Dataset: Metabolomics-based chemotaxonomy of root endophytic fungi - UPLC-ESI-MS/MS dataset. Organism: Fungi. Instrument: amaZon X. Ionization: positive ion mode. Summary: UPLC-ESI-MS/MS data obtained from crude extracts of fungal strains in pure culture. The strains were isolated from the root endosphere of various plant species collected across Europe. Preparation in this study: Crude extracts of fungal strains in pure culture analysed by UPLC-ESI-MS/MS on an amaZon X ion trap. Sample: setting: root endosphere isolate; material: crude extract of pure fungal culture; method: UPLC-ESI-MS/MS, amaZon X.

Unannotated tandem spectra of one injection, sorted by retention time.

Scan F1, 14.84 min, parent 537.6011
strong (>30%): 255.129
medium (5-30%): 197.068 213.074 256.092

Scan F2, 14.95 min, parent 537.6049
strong (>30%): 255.123
medium (5-30%): 197.075 213.078 256.112

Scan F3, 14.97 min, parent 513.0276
strong (>30%): 350.048 376.060 388.020 389.034 390.031 511.200
medium (5-30%): 255.109 327.137 351.033 352.060 362.021 377.097 378.081 390.996 392.047 477.485 494.127 495.123

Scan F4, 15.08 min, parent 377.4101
strong (>30%): 157.063 159.118 171.085 197.088 251.133 253.152 293.176
medium (5-30%): 183.105 185.104 195.075 199.112 209.121 211.112 252.169 283.206 294.207 297.193 307.187

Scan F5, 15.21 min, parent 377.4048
strong (>30%): 251.142 293.162
medium (5-30%): 157.076 183.127 185.101 197.124 209.132 213.157 223.107 227.217 252.178 253.177 269.208 283.212 294.153 297.227 307.188 335.254

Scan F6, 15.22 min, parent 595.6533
strong (>30%): 255.136 313.149
medium (5-30%): 271.106 314.165
weak (<5%): 256.091

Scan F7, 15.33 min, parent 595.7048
strong (>30%): 313.137
medium (5-30%): 255.151 271.161 314.197
weak (<5%): 577.214

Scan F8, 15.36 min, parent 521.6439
strong (>30%): 461.350
medium (5-30%): 183.084 239.062 365.011 371.022 439.366 462.380 463.256 475.355 476.291 502.358 503.397 504.245 506.362
weak (<5%): 240.111 355.179 405.093 407.193

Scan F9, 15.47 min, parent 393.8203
strong (>30%): 268.133 269.142
medium (5-30%): 134.101 199.104 211.163 251.150 253.187 265.146 267.133 270.137 335.249 375.208
weak (<5%): 225.115 227.107 241.122 283.197 323.203

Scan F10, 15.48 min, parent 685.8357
strong (>30%): 345.006 430.272 493.283 499.584 515.365 533.306 598.054 599.210 615.147 616.540 645.390 650.772 655.245 665.524 666.548 669.397 670.429 673.897

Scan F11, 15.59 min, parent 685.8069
strong (>30%): 371.185 410.174 429.226 487.247 552.334 555.205 599.128 611.386 613.994 615.451 616.377 643.236 666.292 667.456 667.984 669.222 680.600 683.259

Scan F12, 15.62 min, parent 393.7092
strong (>30%): 268.107 269.139
medium (5-30%): 134.100 171.121 173.088 199.094 211.131 251.158 267.113 270.118 291.166 297.132 309.234 322.213 323.165 335.231 375.285 377.260

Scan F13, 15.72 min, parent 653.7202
strong (>30%): 313.132 371.193
medium (5-30%): 271.093 317.177 329.150 330.154 372.243 373.221 577.466
weak (<5%): 314.201 318.224

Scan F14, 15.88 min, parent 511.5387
strong (>30%): 325.181 350.059 369.189 376.063 387.166 388.031 390.055 495.230
medium (5-30%): 283.188 324.258 327.165 351.098 360.047 377.043 389.037 391.073 492.201 494.281

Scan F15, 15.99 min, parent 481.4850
strong (>30%): 355.204
medium (5-30%): 325.138 356.171
weak (<5%): 326.219

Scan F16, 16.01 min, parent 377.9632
strong (>30%): 157.129 159.092 171.108 197.059 223.089 251.136 253.146 293.185 295.240
medium (5-30%): 185.083 199.163 225.168 237.132 252.143 294.225 297.184 309.155 335.206

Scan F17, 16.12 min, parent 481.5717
strong (>30%): 355.171 356.178
medium (5-30%): 283.151 325.167 463.317
weak (<5%): 357.097 453.296

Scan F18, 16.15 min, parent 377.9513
strong (>30%): 157.021 159.094 171.141 251.135 253.112 293.174
medium (5-30%): 185.157 195.090 197.121 199.122 211.103 239.118 250.084 269.164 294.152 295.135 307.226 309.362

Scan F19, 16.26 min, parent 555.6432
strong (>30%): 519.371 520.393
medium (5-30%): 461.346 511.203 521.435
weak (<5%): 462.393

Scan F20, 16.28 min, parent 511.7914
strong (>30%): 350.065 376.052 388.008 388.974 389.970
medium (5-30%): 186.044 283.117 327.127 351.015 361.922 377.002 377.337 406.067 467.166 493.194 494.066 494.263 495.334

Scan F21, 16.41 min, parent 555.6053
strong (>30%): 519.363 520.422
medium (5-30%): 283.151 311.210 316.166 317.053 323.234 327.175 372.225 438.269 461.397 493.013 514.537 521.474 525.977 536.354 537.497 539.056

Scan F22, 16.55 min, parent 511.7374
strong (>30%): 350.046 376.078 387.988 389.040 390.038
medium (5-30%): 283.111 327.142 351.007 376.983 377.244 391.069 441.295 467.177 470.136 492.192 493.260 494.258 495.249

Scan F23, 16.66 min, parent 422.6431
strong (>30%): 134.109 336.281 337.252
medium (5-30%): 148.074 296.242 322.217 338.297 350.218

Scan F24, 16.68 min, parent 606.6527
strong (>30%): 180.023 495.227 551.307 588.393 589.377
medium (5-30%): 496.253
weak (<5%): 213.179 353.091 439.139 552.223 560.555

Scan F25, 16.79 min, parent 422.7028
strong (>30%): 336.232
medium (5-30%): 134.067 148.082 322.265 337.222 350.292
weak (<5%): 296.223 338.207 351.215

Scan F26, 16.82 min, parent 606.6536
strong (>30%): 180.048 323.150 495.293 551.363 559.458 588.381 589.433
medium (5-30%): 245.084 269.285 270.773 339.104 343.147 354.292 437.140 463.366 492.429 560.403 590.365

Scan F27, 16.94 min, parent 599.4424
strong (>30%): 317.152 342.263 405.283 423.164 555.282 556.152 565.470 581.205
medium (5-30%): 319.184 365.272 385.272 458.154 493.116 507.409 511.126 531.147 582.125 583.334

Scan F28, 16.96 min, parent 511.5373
strong (>30%): 350.074 376.065 387.992 389.036 390.021
medium (5-30%): 256.306 283.150 327.114 351.036 377.078 391.004 406.004 465.244 467.223 492.447 493.247 494.170 495.313

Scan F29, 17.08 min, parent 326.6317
strong (>30%): 186.191
medium (5-30%): 187.237
weak (<5%): 184.156

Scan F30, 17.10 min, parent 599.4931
strong (>30%): 393.303 555.258 556.244 580.585
medium (5-30%): 315.139 397.303 415.252 444.209 467.178 493.140 511.205 532.178 543.417 557.327 565.466 581.490 582.489 585.087
